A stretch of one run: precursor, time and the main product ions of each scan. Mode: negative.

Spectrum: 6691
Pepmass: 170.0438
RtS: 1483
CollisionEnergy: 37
74.273=68;86.123=72;102.056=999;104.340=77;
109.515=85;117.546=73;121.602=68;132.701=62
END

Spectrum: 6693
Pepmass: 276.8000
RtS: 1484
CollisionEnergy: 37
126.905=999;276.800=667
END

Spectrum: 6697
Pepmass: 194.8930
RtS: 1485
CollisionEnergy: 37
126.905=999;194.893=31
END

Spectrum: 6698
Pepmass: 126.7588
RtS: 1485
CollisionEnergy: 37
126.905=999;127.052=8
END

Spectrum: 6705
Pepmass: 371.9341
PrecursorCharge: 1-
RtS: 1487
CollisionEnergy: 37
126.905=999
END

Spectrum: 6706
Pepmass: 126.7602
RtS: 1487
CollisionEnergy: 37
126.905=999;127.050=8
END

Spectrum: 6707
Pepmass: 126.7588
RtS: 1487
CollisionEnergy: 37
126.905=999;127.052=9
END

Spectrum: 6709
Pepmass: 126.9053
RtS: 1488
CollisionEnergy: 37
126.905=999;127.049=6
END

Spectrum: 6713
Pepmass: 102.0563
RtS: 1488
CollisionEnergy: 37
52.480=452;53.618=441;54.127=426;57.617=418;
72.331=440;72.831=532;86.963=483;88.726=467;
97.979=470;102.057=999
END

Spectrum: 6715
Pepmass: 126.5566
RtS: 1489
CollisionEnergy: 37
126.905=999;127.048=7
END

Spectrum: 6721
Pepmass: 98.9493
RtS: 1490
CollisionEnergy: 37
82.954=40;98.949=999
END

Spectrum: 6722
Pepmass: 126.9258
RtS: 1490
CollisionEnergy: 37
126.905=999;127.052=5
END

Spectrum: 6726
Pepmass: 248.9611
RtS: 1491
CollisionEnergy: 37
98.949=999;112.986=31;126.906=92
END

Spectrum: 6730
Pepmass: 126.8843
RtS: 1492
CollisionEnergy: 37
126.905=999
END

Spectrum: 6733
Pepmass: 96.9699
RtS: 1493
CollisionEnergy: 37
78.959=999;96.970=126
END

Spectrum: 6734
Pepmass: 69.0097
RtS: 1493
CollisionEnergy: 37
54.791=976;69.010=999
END

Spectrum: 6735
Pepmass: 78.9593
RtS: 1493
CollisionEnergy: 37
66.396=52;67.330=54;68.934=50;75.567=45;
78.959=999
END

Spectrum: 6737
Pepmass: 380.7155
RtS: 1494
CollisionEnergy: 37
126.905=999;380.716=100
END

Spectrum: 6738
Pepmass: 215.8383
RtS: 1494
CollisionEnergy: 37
55.754=33;58.295=31;58.379=37;66.874=33;
71.960=87;74.172=42;81.262=35;115.825=34;
126.905=452;215.838=999
END

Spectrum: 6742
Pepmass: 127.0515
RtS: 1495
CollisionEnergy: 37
126.905=999;127.048=6
END

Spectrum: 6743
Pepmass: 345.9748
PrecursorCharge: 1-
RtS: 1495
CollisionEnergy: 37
50.760=222;77.814=201;100.946=999;141.098=169;
200.495=185;236.469=201
END

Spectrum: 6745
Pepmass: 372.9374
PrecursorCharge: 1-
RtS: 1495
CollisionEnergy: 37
53.560=22;73.014=35;84.237=21;102.534=21;
126.905=999;131.688=23;208.548=26;274.331=23
END

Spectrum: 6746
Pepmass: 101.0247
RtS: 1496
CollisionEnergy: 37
84.951=999
END

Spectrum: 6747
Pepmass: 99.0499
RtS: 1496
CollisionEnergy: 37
82.955=999;99.050=171
END

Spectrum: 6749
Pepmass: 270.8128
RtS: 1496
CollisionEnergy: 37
71.119=70;126.905=999;270.812=22
END

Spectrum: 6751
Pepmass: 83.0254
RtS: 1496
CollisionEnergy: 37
50.313=50;83.025=999
END

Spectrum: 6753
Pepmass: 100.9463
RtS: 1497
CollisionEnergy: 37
84.951=40;100.946=999
END

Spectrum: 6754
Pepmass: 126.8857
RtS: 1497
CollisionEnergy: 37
126.905=999;127.050=5
END

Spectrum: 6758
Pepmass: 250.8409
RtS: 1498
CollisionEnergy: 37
100.946=999;126.906=108;250.841=162
END

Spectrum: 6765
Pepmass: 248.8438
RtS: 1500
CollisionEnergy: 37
98.949=999;112.986=21;126.905=104;248.844=163
END

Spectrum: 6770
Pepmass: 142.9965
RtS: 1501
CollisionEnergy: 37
75.009=999;80.883=87;101.024=78;114.989=419
END

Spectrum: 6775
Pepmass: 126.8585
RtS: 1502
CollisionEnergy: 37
126.905=999;127.049=11
END

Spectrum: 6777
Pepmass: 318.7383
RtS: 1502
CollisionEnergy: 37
69.287=27;72.369=59;91.350=27;120.840=29;
126.905=285;318.739=999
END

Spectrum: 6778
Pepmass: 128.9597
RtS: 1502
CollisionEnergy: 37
72.656=999;101.854=665
END

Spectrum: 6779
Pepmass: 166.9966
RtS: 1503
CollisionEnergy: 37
73.030=999;74.041=533;74.714=683;79.460=569;
81.530=732;97.308=633;98.950=995;114.565=619
END

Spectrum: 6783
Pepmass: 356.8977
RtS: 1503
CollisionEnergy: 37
50.639=43;57.955=41;58.404=40;69.586=40;
109.766=40;119.440=46;123.648=42;126.905=999;
260.741=52;267.428=43
END

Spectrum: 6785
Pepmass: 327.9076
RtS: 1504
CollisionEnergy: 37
126.905=999
END

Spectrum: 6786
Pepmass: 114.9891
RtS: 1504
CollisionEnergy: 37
53.152=108;55.996=106;61.319=98;72.368=117;
75.697=107;102.989=999
END

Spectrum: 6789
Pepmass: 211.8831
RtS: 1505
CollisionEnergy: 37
50.963=31;126.905=999;182.185=28;211.885=97
END

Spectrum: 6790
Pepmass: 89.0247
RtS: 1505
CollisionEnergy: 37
59.661=492;72.404=999;89.025=744
END

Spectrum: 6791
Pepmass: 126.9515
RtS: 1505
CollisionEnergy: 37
126.905=999
END

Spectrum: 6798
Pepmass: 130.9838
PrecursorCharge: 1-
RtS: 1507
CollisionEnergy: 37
53.243=792;53.765=777;58.575=852;72.424=999;
73.462=739;79.397=828;95.961=817
END

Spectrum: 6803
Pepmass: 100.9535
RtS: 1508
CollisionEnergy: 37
84.951=999
END

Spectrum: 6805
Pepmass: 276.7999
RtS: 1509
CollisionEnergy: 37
126.905=999;276.800=723
END

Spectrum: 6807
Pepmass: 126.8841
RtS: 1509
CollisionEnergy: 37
126.905=999
END

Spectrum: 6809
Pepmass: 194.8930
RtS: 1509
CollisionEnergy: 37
126.905=999;194.893=25
END

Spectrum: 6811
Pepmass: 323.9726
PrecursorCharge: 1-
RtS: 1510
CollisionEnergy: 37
69.068=37;111.995=34;126.905=999;182.129=38;
200.124=35;251.952=73;278.020=36;298.742=36
END

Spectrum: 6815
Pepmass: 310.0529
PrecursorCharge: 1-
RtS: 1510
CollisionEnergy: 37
99.119=248;102.056=539;103.036=287;126.905=999;
174.078=376
END

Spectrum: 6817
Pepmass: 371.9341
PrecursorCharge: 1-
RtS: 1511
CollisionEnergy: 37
126.905=999
END

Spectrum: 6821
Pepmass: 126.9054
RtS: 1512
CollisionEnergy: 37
126.905=999
END

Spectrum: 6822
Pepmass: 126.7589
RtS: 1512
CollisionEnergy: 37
126.905=999
END

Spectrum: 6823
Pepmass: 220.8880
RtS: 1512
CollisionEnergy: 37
58.435=74;63.513=88;75.502=65;90.862=75;
92.472=63;98.949=999;220.888=71
END

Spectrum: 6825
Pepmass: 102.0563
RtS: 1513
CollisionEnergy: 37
56.709=441;102.056=999
END

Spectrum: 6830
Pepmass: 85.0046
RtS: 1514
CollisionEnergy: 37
53.870=775;53.940=866;69.352=743;85.005=999
END

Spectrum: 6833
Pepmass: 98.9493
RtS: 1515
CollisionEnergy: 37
82.954=44;98.949=999
END

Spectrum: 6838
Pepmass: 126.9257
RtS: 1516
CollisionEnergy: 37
126.905=999
END

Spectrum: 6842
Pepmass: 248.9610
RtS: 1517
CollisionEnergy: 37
98.949=999;112.986=24;126.905=97
END

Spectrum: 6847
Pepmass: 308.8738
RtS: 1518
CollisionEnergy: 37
51.812=69;69.618=56;71.107=57;92.161=81;
95.026=68;119.634=78;126.769=70;126.905=999;
173.190=73;237.428=69
END

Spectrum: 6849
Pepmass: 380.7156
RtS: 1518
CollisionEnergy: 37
126.905=999;380.715=115
END

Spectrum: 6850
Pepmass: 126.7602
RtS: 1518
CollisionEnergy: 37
126.905=999;127.050=7
END

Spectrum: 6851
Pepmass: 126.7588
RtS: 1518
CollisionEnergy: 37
126.905=999;127.052=9
END

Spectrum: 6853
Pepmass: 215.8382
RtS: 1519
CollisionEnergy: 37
89.014=34;101.097=36;126.905=502;215.838=999
END

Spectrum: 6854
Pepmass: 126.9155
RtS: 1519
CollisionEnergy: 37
126.906=999;127.052=9
END

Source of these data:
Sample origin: Mus musculus
Acquired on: Thermo Q Exactive Plus Orbitrap
Treatment: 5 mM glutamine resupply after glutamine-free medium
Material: primary hepatocytes
Time: 60 min after glutamine
Genotype: wild type
Run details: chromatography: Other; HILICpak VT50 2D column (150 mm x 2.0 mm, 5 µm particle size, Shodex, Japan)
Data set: GLS2KO vs WT mouse hepatocytes
Accession: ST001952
